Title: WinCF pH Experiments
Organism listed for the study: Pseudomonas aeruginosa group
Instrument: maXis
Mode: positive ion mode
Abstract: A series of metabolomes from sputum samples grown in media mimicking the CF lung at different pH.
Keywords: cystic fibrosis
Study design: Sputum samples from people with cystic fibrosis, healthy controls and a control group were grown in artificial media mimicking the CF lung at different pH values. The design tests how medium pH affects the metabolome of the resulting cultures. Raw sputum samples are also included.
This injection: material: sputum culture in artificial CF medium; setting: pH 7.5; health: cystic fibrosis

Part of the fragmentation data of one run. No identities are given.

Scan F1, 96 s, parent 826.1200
ABUNDANT: 622.0283, 205.0963, 188.0687 | LESS ABUNDANT: 821.9985, 623.0426, 622.1035, 611.5881, 591.0871, 386.9597, 378.8074, 265.0414, 250.0689, 249.0609, 206.1047, 195.1007, 188.1008, 98.9534 | LOW ABUNDANCE: 624.0182, 585.2877, 567.1234, 534.1224, 391.0762, 265.2097, 232.1396, 204.0950, 189.0695, 134.9971, 80.1076

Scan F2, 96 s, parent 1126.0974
ABUNDANT: 205.0962, 188.0721 | LESS ABUNDANT: 985.8031, 858.0669, 211.1377, 206.1027, 205.1414, 204.8767, 204.7575, 146.0550, 109.8627 | LOW ABUNDANCE: 923.0214, 922.0916, 922.0064, 907.4286, 895.0881, 852.9970, 664.9126, 464.9471, 227.0825, 204.2228, 170.0614

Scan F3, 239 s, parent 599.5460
ABUNDANT: 599.5471 | LESS ABUNDANT: 358.2565, 256.1435, 198.0267, 174.0950, 102.0600 | LOW ABUNDANCE: 496.1282, 486.4268, 470.1085, 461.4075, 431.1790, 425.1693, 406.9575, 404.1913, 400.9966, 394.1242, 381.1046, 374.1249, 343.1957, 336.1328, 305.2477, 266.9863, 238.1225, 176.0860, 173.1311, 169.9395, 140.1423, 120.0820

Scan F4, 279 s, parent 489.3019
ABUNDANT: 489.3008 | LESS ABUNDANT: 486.3008, 471.2883, 470.2856, 456.3334, 423.9407, 415.2761, 413.2658, 400.8256, 375.2096, 373.2259, 373.1759, 368.1741, 359.0546, 358.9944, 303.0120, 281.0385, 247.0946, 244.1942, 227.1452, 194.1078, 191.0845, 176.0887, 154.0585, 140.1446, 130.0886, 108.0781, 80.0347

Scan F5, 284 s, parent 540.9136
ABUNDANT: 540.9117, 382.0354, 381.0274, 379.0325, 354.9481, 352.9483 | LESS ABUNDANT: 538.9180, 446.9258, 380.0315, 355.9479, 353.9488, 210.0684, 202.9536, 152.9995 | LOW ABUNDANCE: 425.1651, 423.1264, 381.1216, 378.0181, 357.9520, 353.0010, 323.1912, 299.0973, 226.0858, 200.9541, 177.9266, 176.9787, 121.0642, 68.8998

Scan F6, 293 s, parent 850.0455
ABUNDANT: 437.1940 | LESS ABUNDANT: 809.0377, 807.9998, 788.3150, 744.7767, 735.6642, 717.4370, 660.2655, 617.2827, 594.0570, 454.9624, 448.1619, 440.2690, 439.2103, 438.1953, 421.2148, 370.9287, 351.1992, 331.1475, 264.2681, 263.1641, 225.0766, 212.1407, 206.9728, 199.1806, 159.0899, 119.0821, 104.0515

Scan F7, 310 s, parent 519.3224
ABUNDANT: 260.1648 | LESS ABUNDANT: 261.1656, 162.0521, 153.1297 | LOW ABUNDANCE: 517.2007, 479.1591, 448.3852, 414.0009, 384.8583, 379.9413, 341.2063, 337.2487, 335.0730, 320.2960, 312.1837, 308.9644, 303.2402, 301.2014, 278.0472, 273.1437, 224.8772, 218.8960, 189.1467, 171.1387, 168.9872, 132.1049, 130.0590, 97.9947

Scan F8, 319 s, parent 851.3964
ABUNDANT: 438.1993, 437.1920 | LESS ABUNDANT: 807.9886 | LOW ABUNDANCE: 809.0386, 748.1772, 688.2137, 658.1380, 618.1924, 599.1166, 486.2867, 484.3249, 453.1697, 438.3114, 437.2917, 437.1497, 436.9002, 417.2471, 338.2938, 318.1901, 304.0439, 300.8877, 281.1418, 245.0585, 231.0595, 215.1393, 160.9533, 158.9121, 155.0816

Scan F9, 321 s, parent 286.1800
ABUNDANT: 184.0759, 162.0514, 159.0676 | LESS ABUNDANT: 286.1833, 268.1731, 254.1621, 227.1691, 226.1229, 212.1082, 200.1036, 199.0984, 198.9900, 198.0910, 197.0851, 189.0783, 186.0903, 185.0794, 176.0734, 175.0627, 174.0570, 172.0762, 158.0592, 156.0592, 146.0607, 143.0539, 132.0493, 118.0008, 98.9810

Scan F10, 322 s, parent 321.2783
ABUNDANT: 209.1506 | LESS ABUNDANT: 306.3113, 210.1532, 178.0327, 171.0113, 167.1164, 158.0587, 139.0734, 127.0721 | LOW ABUNDANCE: 308.0672, 266.2819, 254.0544, 242.0462, 215.0313, 211.7791, 210.1853, 193.1618, 191.1064, 185.1332, 182.0869, 174.0313, 165.0849, 163.1471, 158.9371, 150.1021, 137.0300, 137.0114, 107.0864

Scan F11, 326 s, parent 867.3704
ABUNDANT: 453.1667 | LESS ABUNDANT: 455.1735, 454.1676, 453.2514, 437.1900, 244.2675 | LOW ABUNDANCE: 800.1241, 734.9962, 643.1855, 547.7736, 546.7552, 546.3602, 543.1275, 540.3692, 516.8256, 479.0895, 465.2080, 453.9160, 453.2979, 434.2714, 375.1751, 339.2485, 331.7846, 268.1663, 249.8989, 192.1382, 134.9993, 116.0690

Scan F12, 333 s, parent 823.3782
ABUNDANT: 437.1919 | LESS ABUNDANT: 594.1790, 551.5068, 461.0718, 453.1606, 439.2130, 437.2759, 382.8958, 343.1296, 332.1398 | LOW ABUNDANCE: 816.9224, 589.0685, 569.0419, 525.1332, 509.2352, 507.2187, 471.1221, 456.1467, 452.0591, 438.1962, 434.3421, 416.2128, 410.1800, 366.9128, 358.3018, 287.7831, 209.1091, 115.0776

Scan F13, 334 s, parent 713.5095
ABUNDANT: 299.3056 | LESS ABUNDANT: 437.2005, 300.3107, 282.2797 | LOW ABUNDANCE: 438.1928, 380.0035, 297.2920, 296.1606, 284.3020, 283.2871, 275.0856, 253.2726

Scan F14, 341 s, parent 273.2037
ABUNDANT: 172.0747, 159.0681 | LESS ABUNDANT: 273.2043, 185.0788, 173.0816, 160.0738 | LOW ABUNDANCE: 271.1880, 186.0883, 184.0747

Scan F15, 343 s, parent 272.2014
ABUNDANT: 272.2008, 184.0763, 159.0686 | LESS ABUNDANT: 270.1851, 198.0907, 186.0898, 185.0822, 173.0806, 172.0756, 160.0716 | LOW ABUNDANCE: 199.0955, 169.0855, 168.0812, 161.0775

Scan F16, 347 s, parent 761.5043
ABUNDANT: 437.1954, 184.0746 | LESS ABUNDANT: 758.5699, 648.1757, 645.1732, 622.1373, 506.9049, 487.1240, 438.2362, 438.1960, 438.1156, 437.0511, 435.2578, 435.2246, 426.2560, 357.0910, 351.3427, 349.3245, 349.2428, 349.1833, 347.3163, 346.3291, 340.3037, 294.2800, 288.8799, 185.0780, 143.1109, 125.0952

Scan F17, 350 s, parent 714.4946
ABUNDANT: 282.2803 | LESS ABUNDANT: 438.1939, 437.1970, 319.9299, 299.3422, 283.2822, 282.3257, 184.0732 | LOW ABUNDANCE: 560.2046, 473.2033, 470.1474, 377.2187, 348.2222, 313.2455, 302.1855, 301.1947, 300.3484, 300.2945, 300.0435, 298.2158, 284.2834, 280.9985, 280.0363, 265.2743, 264.2651, 232.1273, 174.1160, 119.0876

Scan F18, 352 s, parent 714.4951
ABUNDANT: 282.2791 | LESS ABUNDANT: 437.1978, 300.2894, 283.2815, 282.3208, 211.2057, 184.0781 | LOW ABUNDANCE: 577.5244, 473.2256, 438.1913, 437.2566, 404.2555, 403.7760, 383.2771, 339.2853, 313.2666, 302.9878, 301.2864, 301.1982, 301.0947, 284.2969, 280.0697, 278.1138, 270.1953, 264.2652, 191.1752, 179.0634, 121.1059

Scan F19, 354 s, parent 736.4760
ABUNDANT: 437.1931 | LESS ABUNDANT: 439.1980, 438.1943 | LOW ABUNDANCE: 690.6924, 622.1521, 567.1747, 475.1990, 450.3445, 437.0261, 435.7679, 421.2150, 420.1917, 416.9058, 347.3545, 335.2258, 332.8861, 325.2778, 322.2787, 319.2288, 313.2737, 312.2645, 284.2900, 282.2735, 280.1227, 242.2875, 192.1327, 171.1334, 119.0843

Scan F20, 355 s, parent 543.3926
ABUNDANT: 272.2012, 184.0739 | LESS ABUNDANT: 438.1904, 437.2173, 410.2843, 350.3320, 339.2850, 337.2780, 337.2081, 296.7162, 291.2326, 282.2765, 282.0355, 273.2078, 270.1857, 250.9400, 242.2844, 217.0765, 208.0037, 185.0628, 177.0130, 152.9920, 151.0949, 146.9807, 130.1633, 125.0174, 120.9644, 104.1164

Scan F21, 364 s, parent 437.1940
ABUNDANT: 437.1964 | LESS ABUNDANT: 421.3212, 409.2061, 401.2116, 397.1330, 371.1358, 361.1820, 358.1812, 353.1971, 352.2247, 343.1957, 333.2309, 317.2192, 304.1259, 303.1208, 285.1856, 266.2923, 260.1073, 250.7607, 249.9807, 243.0524, 239.0220, 210.9728, 186.0702, 169.0415, 137.0859, 121.1036 | LOW ABUNDANCE: 110.0710

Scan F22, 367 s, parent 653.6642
ABUNDANT: 359.2882, 327.3341, 153.1283 | LESS ABUNDANT: 622.0198, 463.2297, 392.2758, 357.1851, 353.3540, 350.2988, 329.3375, 328.3349, 327.3715, 325.1598, 310.3097, 277.1168, 263.1548, 227.1183, 217.1645, 215.0868, 211.1029, 189.1489, 174.1659, 171.1362, 155.1337, 148.0853, 123.0826, 111.1183, 97.0878

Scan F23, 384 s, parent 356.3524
ABUNDANT: 356.3516 | LESS ABUNDANT: 343.2177, 339.8821, 339.3380, 338.3395, 337.2134, 304.3731, 245.1081, 210.8082, 207.1017, 200.0710, 184.0745, 176.0623, 173.1285, 168.0994, 167.1447, 165.1334, 154.9405, 153.1297, 147.1168, 135.1171, 125.1063, 123.0803, 121.1001, 109.1013, 106.0885, 102.0891, 95.0841

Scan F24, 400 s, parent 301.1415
ABUNDANT: 185.0828, 173.0824, 172.0744, 160.0711, 159.0676, 136.9312 | LESS ABUNDANT: 299.2211, 249.0073, 230.0362, 214.1239, 210.9679, 190.9580, 189.1330, 186.0891, 184.0756, 172.9492, 170.1001, 168.0801, 155.0519, 154.9403, 146.1060, 141.0685, 133.0983, 116.0583, 115.0753, 113.1051, 110.8523, 54.9964

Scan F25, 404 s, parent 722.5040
ABUNDANT: 184.0732 | LESS ABUNDANT: 666.4779, 623.0353, 578.5236, 577.5132, 542.5016, 542.2470, 517.1241, 421.2397, 406.0077, 405.1911, 393.2487, 371.1856, 358.2490, 339.2852, 334.1242, 318.2433, 274.2257, 270.3128, 198.0519, 186.0756, 185.0741, 177.1141, 167.1113, 147.0677, 143.1538, 133.0853, 121.1058

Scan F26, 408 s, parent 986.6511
ABUNDANT: 505.3111, 504.3065, 482.3246 | LESS ABUNDANT: 483.3266, 464.3126 | LOW ABUNDANCE: 881.5148, 563.2574, 546.3480, 524.3735, 512.1954, 508.3316, 507.3217, 506.3152, 504.2459, 502.3462, 501.2553, 484.3242, 465.3189, 443.2467, 405.2951, 391.6618, 367.3278, 341.3071, 182.0923, 142.0264, 125.0731

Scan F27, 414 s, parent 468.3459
ABUNDANT: 294.3141 | LESS ABUNDANT: 466.4218, 452.3290, 448.3260, 441.2414, 379.2672, 345.1868, 312.3361, 295.3164, 284.0854, 267.2525, 211.1431, 206.1815, 184.0771, 181.1171, 181.0877, 175.0166, 166.0849, 129.1456, 103.0644, 98.9839, 97.0661 | LOW ABUNDANCE: 451.3333, 378.3426, 373.0066, 306.3076, 227.2498, 133.0868

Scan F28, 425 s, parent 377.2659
ABUNDANT: 337.2010, 299.1142, 279.9395, 260.2025, 259.1839, 258.0363, 252.1315, 203.1812, 199.1441, 197.1016, 187.1479, 184.0789, 182.0879, 180.9780, 174.0502, 171.1151, 161.1353, 152.1472, 151.0752, 150.0265, 143.0965, 138.0626, 136.9391, 132.9836, 127.0744, 123.1287, 97.0621, 63.9641

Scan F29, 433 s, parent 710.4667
ABUNDANT: 708.4905, 184.0726 | LESS ABUNDANT: 707.4962, 506.8642, 457.1866, 425.2201, 419.3076, 415.1621, 401.3240, 382.2692, 377.2661, 377.1757, 348.1809, 293.1225, 256.9041, 239.0924, 200.1749, 199.1732, 185.1522, 181.1558, 173.0891, 171.0787, 167.1411, 163.1469, 150.1312, 133.0891, 129.0533, 111.0407

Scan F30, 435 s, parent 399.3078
ABUNDANT: 399.3058 | LESS ABUNDANT: 119.0820 | LOW ABUNDANCE: 379.3133, 356.3584, 341.1875, 336.3728, 331.2159, 299.2860, 296.3017, 243.2132, 202.9347, 201.1688, 185.0788, 184.0697, 174.0542, 166.0848, 165.1690, 165.1358, 157.1103, 157.0082, 144.1470, 136.9298, 135.1238, 120.0906, 116.1074, 102.0518, 98.1087, 95.0872

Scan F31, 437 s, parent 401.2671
ABUNDANT: 399.3077 | LESS ABUNDANT: 399.3638, 350.2388, 339.2189, 296.2951, 295.1431, 242.0924, 216.9768, 216.0350, 214.9408, 207.0958, 200.1524, 196.1234, 184.0705, 176.1202, 175.0166, 161.1272, 157.1328, 156.0012, 155.0245, 149.1337, 136.9276, 120.0819, 114.0901, 110.0938, 109.1075, 107.0912, 105.0698

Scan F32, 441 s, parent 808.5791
ABUNDANT: 184.0731 | LESS ABUNDANT: 551.5062, 185.0787, 133.0872 | LOW ABUNDANCE: 808.5883, 772.5993, 734.4240, 727.4807, 692.3904, 593.3542, 591.3546, 477.2704, 464.3074, 403.2680, 377.2836, 369.3223, 357.1994, 353.3143, 284.9234, 261.2198, 261.0785, 216.0699, 174.0973, 173.0733, 172.8354, 161.1195, 159.1199, 139.1085

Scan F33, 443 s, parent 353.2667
ABUNDANT: 184.0729 | LESS ABUNDANT: 265.2714, 264.2695, 186.0781, 172.0760, 159.0656, 144.0803, 125.0974, 125.0019, 117.0668, 109.1046, 93.0680 | LOW ABUNDANCE: 349.2277, 329.2035, 271.1694, 263.2415, 255.1357, 239.1847, 219.1047, 216.0145, 189.1629, 185.0816, 181.1224, 163.1444, 141.1274, 99.0640, 98.9809, 96.0853

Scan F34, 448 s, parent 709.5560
ABUNDANT: 379.2808, 353.2642, 184.0730 | LESS ABUNDANT: 381.2856, 380.2870, 354.2652, 353.3040, 185.0762 | LOW ABUNDANCE: 693.3638, 478.3235, 438.2233, 415.3402, 382.2885, 378.2982, 355.2794, 353.3929, 351.1842, 329.9402, 308.3739, 245.2106, 239.0893, 212.1956, 203.0310, 186.0816, 166.0925, 135.0962, 125.1018, 118.0863

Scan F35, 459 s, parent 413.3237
ABUNDANT: 413.3238 | LESS ABUNDANT: 311.2044 | LOW ABUNDANCE: 411.4424, 369.2729, 362.2666, 358.2674, 355.2226, 339.2951, 335.1601, 331.3210, 331.2151, 322.1875, 314.2696, 298.2691, 295.1861, 283.0912, 240.0216, 188.0709, 185.0897, 184.0716, 174.0555, 164.9903, 161.1019, 125.1285, 123.0824, 108.0883, 105.0698, 100.0179

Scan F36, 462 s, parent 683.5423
ABUNDANT: 353.2655 | LESS ABUNDANT: 354.2690, 351.2497 | LOW ABUNDANCE: 669.3605, 380.2822, 379.2835, 378.7565, 352.2528, 326.2127, 325.2699, 325.2083, 305.2441, 258.1962, 183.2151, 177.1133, 133.0850, 97.0994

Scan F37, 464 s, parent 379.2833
ABUNDANT: 282.1832, 172.0758, 159.0694 | LESS ABUNDANT: 355.2379, 323.2984, 318.2822, 316.0555, 313.1785, 311.2152, 296.1983, 283.1758, 271.1893, 270.1864, 268.1737, 249.1673, 242.1514, 228.1415, 214.1199, 207.1789, 191.1806, 189.0456, 187.0965, 186.0887, 173.0805, 171.9796, 146.0603, 143.0824, 123.9928

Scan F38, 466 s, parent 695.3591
ABUNDANT: 184.0720 | LESS ABUNDANT: 638.3015, 637.4061, 637.3010, 582.2527, 581.2462, 505.3844, 409.2019, 401.8129, 337.1173, 335.2221, 334.2529, 228.1377, 185.0709, 157.1678 | LOW ABUNDANCE: 691.2985, 652.3676, 579.0854, 514.5325, 444.3828, 441.1705, 425.3003, 359.1626, 338.1034, 337.2451, 337.1794, 165.1257, 157.0779

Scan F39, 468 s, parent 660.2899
ABUNDANT: 660.2867, 379.2839 | LESS ABUNDANT: 626.8906, 521.2949, 520.5087, 378.3579, 369.1812, 359.1859, 337.2096, 334.2037, 333.2461, 329.9836, 321.2035, 305.2455, 303.2350, 301.1436, 264.2726, 184.1013, 162.9972, 119.0950 | LOW ABUNDANCE: 553.2999, 522.5028, 380.2803, 379.3639, 304.7094, 134.0976, 133.0845, 130.0929

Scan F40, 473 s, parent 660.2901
ABUNDANT: 660.2863, 520.5093 | LESS ABUNDANT: 554.3058, 534.9119, 503.5178, 495.3976, 397.1961, 354.8856, 343.2139, 302.2854, 300.9495, 298.1182, 265.2667, 264.2663, 264.0678, 240.1818, 223.1454, 184.0761, 164.9189, 136.0915, 133.0868, 132.1078, 131.0970, 130.1583, 130.0969, 127.0592, 125.0018, 111.0426

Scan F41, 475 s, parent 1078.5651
ABUNDANT: 532.2753, 531.2725, 119.0838 | LESS ABUNDANT: 780.5471, 766.5395, 729.5358, 722.5409, 591.4724, 553.2574, 550.3027, 544.4888, 533.2739, 444.2106, 443.3291, 411.1814, 397.2022, 366.1434, 346.0255, 307.1193, 264.1258, 263.1253, 245.0612, 235.1516, 186.0781, 184.0770, 134.0700, 133.0654, 117.0690

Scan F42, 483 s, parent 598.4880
ABUNDANT: 177.1100, 133.0855 | LESS ABUNDANT: 596.6104, 343.2613, 333.2664, 286.3091, 283.2648, 219.1758, 203.1413, 134.0896, 127.1479, 127.0008, 111.1139 | LOW ABUNDANCE: 592.4536, 543.0885, 372.2578, 263.2347, 239.1383, 220.0264, 205.1977, 177.1459, 156.0655, 155.1816, 130.0996, 117.0904, 117.0710, 79.0682, 55.0272

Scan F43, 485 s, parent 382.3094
ABUNDANT: 382.3105 | LESS ABUNDANT: 186.0903, 172.0741, 139.1108, 98.0968 | LOW ABUNDANCE: 347.2984, 326.1741, 325.1518, 322.2871, 315.2673, 312.2218, 268.2637, 227.1776, 223.0916, 214.2542, 193.1531, 191.1472, 177.1741, 174.0579, 173.1386, 159.1148, 159.0710, 149.0978, 147.1238, 147.0394, 109.1032, 107.0842, 105.0004

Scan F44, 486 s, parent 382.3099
ABUNDANT: 382.3114 | LESS ABUNDANT: 228.1379, 172.0746 | LOW ABUNDANCE: 359.8309, 357.2226, 339.2180, 331.2188, 311.7871, 300.3087, 264.3297, 262.2622, 261.2685, 233.0822, 217.1644, 186.0882, 177.1665, 173.0344, 163.1446, 161.1299, 161.0406, 160.0668, 152.0739, 140.0740, 135.0779, 117.0756, 106.0707, 100.0936, 57.0074

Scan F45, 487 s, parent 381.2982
ABUNDANT: 357.2248, 340.2342, 338.3764, 285.2159, 282.2761, 278.2728, 253.2254, 252.2613, 241.0516, 228.1450, 205.0387, 177.0872, 174.1816, 172.0756, 159.1929, 159.0700, 147.1193, 142.9993, 140.0670, 139.1112, 137.1348, 135.1149, 125.0997, 123.0781, 114.0988, 110.0314, 109.0989, 97.1015

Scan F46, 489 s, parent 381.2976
ABUNDANT: 365.3340, 363.3913, 359.2615, 323.1660, 312.2398, 288.6838, 267.0901, 257.1145, 253.2755, 235.1959, 228.1317, 214.2507, 206.1244, 189.0045, 187.1209, 181.0503, 177.0341, 173.0840, 172.0800, 163.1546, 161.1024, 140.0678, 136.0823, 125.0018, 115.0817, 109.0990, 107.0678, 95.0866

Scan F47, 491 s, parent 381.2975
ABUNDANT: 379.2130, 362.4483, 359.2689, 357.2373, 341.2245, 339.2236, 271.0941, 232.0665, 223.0919, 215.1215, 201.0759, 186.0952, 161.0405, 159.0648, 159.0222, 151.0093, 137.0928, 133.0993, 127.0592, 116.0197, 115.0753, 113.0606, 111.1140, 110.0980, 109.1043, 109.0618, 107.0863, 105.0670

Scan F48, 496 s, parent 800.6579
ABUNDANT: 264.2650, 184.0742 | LESS ABUNDANT: 782.6522, 656.5591, 621.6048, 620.5951, 605.5976, 603.5876, 602.5823, 591.5820, 590.5886, 439.3242, 282.2792, 265.2695, 247.2350, 204.0862, 183.2205, 146.9834 | LOW ABUNDANCE: 604.6024, 520.4985, 520.3879, 490.3366, 441.3584, 381.3489, 381.2996, 265.3226, 253.2712, 186.0776

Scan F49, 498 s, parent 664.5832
ABUNDANT: 381.2972 | LESS ABUNDANT: 382.3010, 306.2758 | LOW ABUNDANCE: 389.1599, 383.2935, 381.2133, 380.2514, 357.2301, 357.2000, 339.2128, 307.6836, 307.2200, 307.1817, 299.2108, 264.2615, 257.0701, 249.1297, 210.0874, 184.0719, 140.1422

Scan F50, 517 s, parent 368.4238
ABUNDANT: 368.4244 | LESS ABUNDANT: 305.3100, 184.0708, 174.1289, 133.1006, 127.0099, 123.1188 | LOW ABUNDANCE: 366.1132, 350.1979, 345.4048, 335.2912, 324.3230, 319.1301, 306.0850, 292.2986, 291.2223, 287.2771, 280.1358, 277.8615, 264.2713, 217.1965, 193.1976, 146.0578, 124.9996, 109.0981, 98.0674

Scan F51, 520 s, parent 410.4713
ABUNDANT: 410.4727 | LESS ABUNDANT: 387.1232, 377.3363, 355.2189, 348.3331, 324.3299, 278.1532, 173.0369, 139.1110, 134.1092, 132.0992 | LOW ABUNDANCE: 371.1623, 367.3617, 366.4099, 323.1374, 308.1717, 289.0960, 259.1264, 241.7957, 239.2370, 219.0754, 215.2498, 189.1192, 184.0740, 179.1775, 177.1599, 169.1008, 161.1297
